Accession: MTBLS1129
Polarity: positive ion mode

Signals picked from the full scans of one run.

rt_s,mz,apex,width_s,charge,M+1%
155,491.755,1.1e4,3,2,52
155,474.493,5.5e3,2,-,-
155,471.597,1.4e4,2,3,79
155,459.992,1.3e4,2,2,54
155,594.269,1.1e4,2,-,-
155,301.632,8.3e3,2,-,-
155,443.752,6.7e3,3,-,-
155,375.219,5.6e3,2,-,-
156,602.249,2.4e4,2,2,56
156,414.486,1.3e4,2,3,68
156,386.732,1.0e4,2,2,50
156,396.513,8.8e3,2,3,77
156,246.170,8.3e3,2,-,-
156,612.979,6.8e3,2,3,102
156,363.159,6.2e3,2,-,-
156,461.269,2.4e4,2,2,49
156,456.233,1.4e4,2,2,39
156,443.760,6.3e3,4,-,-
156,554.761,6.2e3,2,2,59
156,709.939,2.4e4,2,-,-
156,710.083,2.3e4,3,-,-
156,710.223,1.9e4,2,-,-
156,828.091,1.7e4,2,3,79
156,709.793,1.6e4,2,-,-
156,827.924,1.4e4,3,3,131
156,710.367,1.1e4,2,-,-
156,621.320,7.3e3,2,-,-
156,621.445,7.3e3,2,-,-
156,709.649,6.8e3,2,1,46
156,671.780,1.9e4,3,2,51
156,672.279,1.3e4,2,1,16
156,460.842,1.2e4,2,-,-
156,443.198,9.1e3,2,3,50
156,516.290,8.5e3,2,-,-
156,663.792,7.8e3,2,-,-
156,653.066,7.8e3,2,-,-
156,710.508,6.5e3,2,-,-
156,435.539,5.6e3,2,3,70
156,336.397,5.6e3,2,2,39
157,573.758,2.0e4,2,2,65
157,395.823,7.7e3,2,-,-
157,690.754,5.7e3,2,2,68
157,774.393,5.5e3,2,-,-
157,236.999,5.1e3,3,-,-
157,605.329,3.2e4,2,2,62
157,608.306,2.1e4,2,2,71
157,395.494,1.2e4,2,-,-
157,416.542,1.2e4,2,3,50
157,606.324,7.1e3,2,-,-
157,586.333,2.3e4,2,2,59
157,403.896,2.2e4,2,3,67
157,419.171,1.8e4,2,3,60
157,397.890,1.1e4,2,3,85
157,442.587,1.1e4,2,-,-
157,628.249,9.1e3,2,2,56
157,417.198,6.7e3,2,-,-
157,616.314,5.7e3,3,2,60
158,476.271,1.7e4,2,2,50
158,597.321,1.3e4,2,2,68
158,481.596,9.5e3,2,3,68
158,594.316,8.8e3,2,2,60
158,396.546,6.1e3,2,3,80
158,677.802,5.7e3,2,-,-
158,118.064,5.4e3,3,-,-
158,500.600,2.6e4,2,3,82
158,733.844,8.2e3,2,2,68
158,750.396,7.7e3,2,2,70
158,363.459,4.0e4,2,-,-
158,736.391,1.6e4,2,2,82
158,758.370,1.1e4,2,2,77
158,562.614,1.0e4,2,3,101
158,755.365,1.0e4,2,2,88
158,744.370,9.8e3,3,2,89
158,747.378,9.4e3,2,2,81
158,496.589,7.1e3,2,3,85
158,165.047,6.9e3,65,-,-
158,421.752,6.2e3,2,2,51
158,363.959,6.0e3,2,-,-
158,502.219,5.8e3,2,3,86
158,391.005,5.7e3,3,-,-
158,237.002,5.4e3,4,-,-
159,350.112,1.1e4,2,2,26
159,390.805,1.1e4,2,-,-
159,390.604,9.8e3,2,-,-
159,419.752,5.5e3,2,-,-
159,366.901,1.2e4,2,3,68
159,538.945,8.4e3,2,3,80
159,201.123,5.7e3,2,-,-
159,332.217,9.9e3,2,-,-
159,599.283,5.0e3,2,2,60
160,371.226,2.4e4,3,1,15
160,399.856,5.2e3,2,3,58
160,519.764,1.4e4,2,2,54
160,509.235,8.9e3,2,2,46
160,695.988,6.9e3,2,3,99
160,496.787,1.9e4,2,2,49
160,353.651,5.3e3,2,-,-
160,359.498,5.2e3,2,-,-
161,471.199,1.5e4,2,3,57
161,706.301,5.9e3,2,-,-
161,468.760,2.4e4,2,2,53
161,469.009,2.3e4,2,-,-
161,624.673,1.0e4,2,3,109
161,427.192,9.5e3,3,-,-
161,474.259,5.8e3,1,-,-
161,728.895,5.7e3,2,2,94
161,377.145,5.5e3,2,-,-
161,537.613,2.8e4,2,3,82
161,672.349,2.5e4,2,2,61
161,418.203,1.3e4,2,-,-
161,426.940,1.1e4,2,2,56
161,550.940,1.1e4,2,3,79
161,568.915,1.1e4,2,3,81
161,833.892,1.1e4,3,2,83
161,413.454,1.0e4,2,1,19
161,413.712,1.0e4,2,2,39
161,628.835,1.0e4,2,2,55
161,578.311,9.9e3,2,2,65
161,286.134,8.8e3,1,-,-
161,428.695,7.3e3,2,-,-
161,373.181,7.2e3,2,-,-
161,825.905,6.9e3,2,2,83
161,531.613,6.6e3,2,-,-
161,272.186,6.0e3,2,-,-
161,852.861,5.5e3,2,2,76
161,446.238,2.3e4,2,2,40
161,617.363,1.3e4,2,1,27
161,413.960,7.6e3,2,2,26
161,512.608,7.0e3,2,-,-
161,486.264,5.3e3,2,-,-
161,552.274,5.2e3,2,-,-
162,215.125,9.8e3,3,-,-
162,462.573,8.6e3,2,3,67
162,407.185,6.7e3,2,-,-
162,777.884,1.9e4,2,2,49
162,437.865,1.4e4,2,3,71
162,147.092,1.3e4,4,1,14
162,777.632,1.2e4,2,2,135
162,373.846,1.2e4,2,3,66
162,758.972,1.1e4,3,-,-
162,759.178,8.4e3,3,-,-
162,759.378,7.4e3,3,-,-
162,504.588,7.2e3,2,3,90
162,560.259,6.6e3,2,2,59
162,328.658,6.3e3,2,2,41
162,758.771,7.5e3,2,-,-
163,272.933,7.7e3,14,-,-
163,759.366,5.4e3,4,-,-
163,126.990,5.2e3,11,-,-
163,255.945,1.2e4,11,-,-
163,465.924,6.0e3,2,3,73
163,573.307,1.8e4,2,2,64
163,511.757,1.3e4,2,-,-
163,511.509,1.1e4,2,2,66
163,516.309,9.5e3,2,2,46
163,524.608,8.2e3,2,3,94
163,682.006,7.4e3,2,-,-
163,239.966,7.3e3,17,-,-
163,257.979,5.0e3,3,-,-
164,492.263,7.6e3,2,-,-
164,578.804,7.2e3,2,2,65
164,332.216,2.3e4,2,1,16
164,591.809,1.7e4,2,1,24
164,622.797,1.2e4,2,2,68
164,386.168,1.0e4,2,-,-
164,491.934,1.0e4,3,3,73
164,395.538,9.7e3,3,-,-
164,407.525,8.7e3,2,-,-
164,201.123,5.9e3,2,-,-
164,948.448,5.7e3,2,1,36
164,426.533,1.0e4,2,3,70
164,948.707,7.2e3,3,-,-
164,938.403,6.0e3,2,1,54
164,585.267,5.8e3,2,-,-
164,490.775,5.2e3,3,-,-
165,670.843,1.8e4,2,2,66
165,488.683,1.3e4,2,2,47
165,460.214,1.2e4,2,3,77
165,345.415,5.2e3,2,-,-
165,620.317,1.3e4,2,2,76
165,672.348,9.2e3,3,-,-
165,371.135,6.3e3,2,-,-
165,461.220,5.5e3,2,3,47
165,588.267,5.0e3,2,-,-
165,415.252,1.8e4,2,-,-
165,365.865,1.6e4,2,3,61
165,524.201,1.4e4,2,2,56
165,548.293,1.3e4,2,2,51
165,255.942,1.2e4,3,-,-
165,349.804,1.1e4,2,3,48
165,300.198,8.0e3,3,-,-
165,627.325,5.0e3,2,2,53
166,343.537,2.8e4,3,3,64
166,599.388,1.8e4,2,1,37
166,525.869,1.2e4,2,-,-
166,263.138,1.1e4,3,-,-
166,514.804,1.1e4,2,2,55
166,688.770,6.7e3,2,2,59
166,505.225,6.2e3,2,2,68
166,118.065,5.8e3,5,-,-
166,536.799,1.5e4,2,2,56
166,526.069,1.1e4,2,-,-
166,657.082,8.1e3,2,2,58
166,384.876,7.2e3,2,3,77
166,656.829,6.6e3,2,2,118
166,118.122,6.0e3,9,-,-
166,508.273,5.8e3,2,-,-
166,507.932,5.0e3,2,-,-
166,343.130,1.2e4,2,-,-
166,525.667,1.1e4,2,-,-
166,511.291,9.8e3,2,2,48
166,381.207,5.2e3,2,-,-
166,571.002,5.2e3,2,3,78
167,544.628,2.7e4,2,3,76
167,416.199,2.7e4,2,2,43
167,793.441,2.0e4,2,1,38
167,680.356,1.3e4,2,1,33
167,425.713,1.0e4,3,2,47
167,356.685,9.6e3,2,2,40
167,397.431,9.0e3,1,-,-
167,272.933,7.9e3,7,-,-
167,583.308,7.5e3,3,3,78
167,816.435,6.0e3,2,2,78
167,456.232,5.0e3,3,-,-
167,663.883,1.5e4,2,2,70
167,106.087,7.1e3,2,-,-
167,442.925,3.0e4,3,3,84
167,657.832,1.8e4,2,2,73
167,455.913,5.8e3,2,-,-
167,706.390,5.2e3,2,-,-
167,372.675,5.2e3,2,-,-
167,446.262,6.3e3,3,-,-
167,451.212,5.7e3,2,3,120
167,328.222,5.4e3,2,-,-
168,501.284,3.8e4,2,2,48
168,330.042,2.0e4,2,1,14
168,274.077,1.3e4,3,-,-
168,609.815,1.0e4,2,2,64
168,406.881,7.3e3,2,-,-
168,400.879,6.4e3,1,3,94
168,670.895,5.6e3,2,-,-
168,422.733,5.4e3,2,-,-
168,502.294,5.2e3,3,-,-
168,530.755,2.2e4,2,2,62
168,176.071,1.5e4,2,-,-
168,274.073,1.2e4,3,-,-
168,447.602,1.2e4,3,3,75
168,575.309,6.3e3,3,2,64
169,579.640,1.7e4,3,-,-
169,703.362,7.7e3,1,1,34
169,405.687,5.8e3,3,-,-
169,406.681,5.7e3,3,-,-
169,434.736,3.6e4,2,-,-
169,585.633,3.2e4,2,3,107
169,593.313,3.2e4,3,2,49
169,398.702,3.1e4,2,2,41
169,519.781,2.9e4,2,2,56
169,548.282,2.3e4,3,1,27
169,430.233,1.9e4,2,-,-
169,603.604,1.8e4,2,3,97
169,598.278,1.6e4,2,3,99
169,395.881,1.4e4,2,-,-
169,444.224,1.2e4,2,-,-
169,453.204,1.2e4,2,-,-
169,439.476,1.1e4,2,2,75
169,695.347,1.1e4,3,1,34
169,877.938,1.1e4,2,2,90
169,885.922,1.0e4,2,2,98
169,313.174,1.0e4,2,3,51
169,419.236,9.7e3,2,-,-
169,772.417,9.4e3,2,1,31
169,274.646,7.8e3,2,-,-
169,592.956,7.8e3,2,-,-
169,354.976,7.4e3,2,-,-
169,605.604,7.1e3,2,-,-
169,611.259,7.1e3,2,3,68
169,616.251,6.6e3,2,3,74
169,741.881,6.5e3,2,2,86
169,348.180,5.6e3,3,2,42
169,605.948,5.2e3,3,3,86
169,904.893,5.1e3,2,2,81
169,439.725,1.2e4,3,2,30
169,521.780,1.1e4,2,2,59
169,452.958,1.0e4,3,2,60
169,771.420,6.9e3,3,-,-
170,561.319,1.3e4,2,-,-
170,459.274,6.6e3,3,-,-
170,300.139,5.7e3,2,-,-
170,670.819,7.3e3,2,-,-
170,809.361,6.6e3,2,-,-
170,481.261,3.5e4,2,-,-
170,498.942,2.1e4,2,3,79
170,747.907,1.0e4,2,2,79
170,424.162,7.6e3,2,2,58
170,552.678,5.1e3,2,-,-
171,451.742,2.3e4,2,2,42
171,602.318,1.9e4,2,3,55
171,299.494,6.5e3,3,-,-
171,376.563,5.8e3,2,-,-
171,511.591,5.6e3,2,3,86
171,459.681,5.4e3,2,-,-
171,447.234,5.1e3,2,-,-
171,307.482,3.4e4,3,2,21
171,451.995,2.0e4,2,-,-
171,431.997,1.6e4,2,1,22
171,597.992,9.0e3,3,-,-
171,308.482,6.8e3,3,-,-
171,461.228,5.3e3,3,-,-
172,541.751,6.1e3,3,-,-
172,565.604,1.4e4,2,-,-
172,645.336,1.2e4,3,2,68
172,430.559,1.0e4,2,3,60
172,554.267,7.8e3,2,3,81
172,638.320,6.8e3,3,3,125
172,630.855,6.6e3,2,-,-
172,432.886,5.8e3,2,-,-
172,629.849,3.0e4,2,2,77
172,804.362,2.2e4,3,2,123
172,500.192,1.5e4,2,-,-
172,961.424,1.2e4,2,1,41
172,481.220,1.1e4,2,2,45
172,412.431,1.1e4,2,-,-
172,566.279,1.0e4,2,-,-
172,333.798,1.0e4,2,3,59
172,478.988,9.8e3,2,2,72
172,432.778,6.5e3,2,-,-
172,501.606,5.9e3,2,3,80
172,648.825,5.1e3,2,2,61
172,470.251,2.1e4,2,-,-
172,398.693,2.1e4,2,2,57
172,322.554,2.0e4,2,-,-
172,549.231,2.0e4,2,3,98
172,796.381,1.9e4,2,2,88
172,398.946,1.6e4,2,2,33
172,479.238,1.3e4,2,-,-
172,663.329,1.2e4,2,2,56
172,322.758,1.1e4,3,-,-
172,543.904,8.6e3,2,-,-
172,487.562,8.2e3,2,3,71
172,412.678,7.4e3,2,-,-
172,408.184,6.5e3,2,-,-
172,403.686,6.4e3,2,-,-
172,388.705,6.2e3,2,-,-
172,544.570,5.8e3,2,-,-
172,937.976,5.5e3,2,2,118
173,394.204,3.3e4,2,-,-
173,475.577,2.9e4,2,-,-
173,804.369,2.7e4,3,2,100
173,473.254,2.2e4,2,-,-
173,531.256,2.1e4,2,3,92
173,322.355,2.0e4,2,-,-
173,360.190,1.8e4,2,3,51
173,473.006,1.7e4,2,2,59
173,403.444,1.5e4,3,-,-
173,442.558,1.5e4,2,3,61
173,823.337,1.4e4,2,2,65
173,412.424,1.4e4,2,-,-
173,539.778,1.1e4,2,2,52
173,815.357,1.0e4,2,2,105
173,580.826,8.4e3,2,-,-
173,630.671,8.2e3,2,-,-
173,388.948,7.8e3,2,-,-
173,566.036,7.8e3,3,-,-
173,565.787,7.0e3,3,-,-
173,531.794,6.4e3,3,-,-
173,594.807,6.2e3,2,-,-
173,473.760,6.1e3,2,-,-
173,120.081,5.4e3,3,-,-
173,398.940,1.1e4,2,2,48
173,724.382,8.4e3,2,-,-
173,491.735,6.0e3,2,-,-
173,431.707,9.3e3,2,-,-
173,431.959,8.9e3,2,-,-
174,513.599,9.6e3,2,3,68
174,575.279,8.8e3,3,-,-
174,407.707,1.1e4,3,-,-
174,462.742,7.2e3,2,2,54
174,542.937,6.7e3,2,-,-
174,546.626,5.9e3,2,-,-
174,712.376,5.8e3,2,1,45
174,553.327,3.5e4,2,2,56
174,407.459,1.4e4,2,2,44
174,255.945,1.3e4,7,-,-
174,777.726,8.2e3,3,3,134
174,445.009,7.0e3,2,2,56
174,445.260,7.0e3,3,2,29
175,520.333,3.7e4,2,-,-
175,583.802,3.0e4,2,-,-
175,525.286,2.5e4,2,-,-
175,583.545,2.1e4,2,2,80
175,423.259,9.8e3,2,2,44
175,593.294,8.2e3,2,-,-
175,777.717,7.1e3,2,3,155
175,503.301,5.3e3,2,-,-
175,381.871,5.2e3,2,-,-
175,583.793,2.8e4,2,2,41
175,592.642,9.6e3,2,3,96
175,750.869,7.3e3,2,2,74
175,236.995,5.7e3,3,-,-
175,572.808,1.8e4,2,2,54
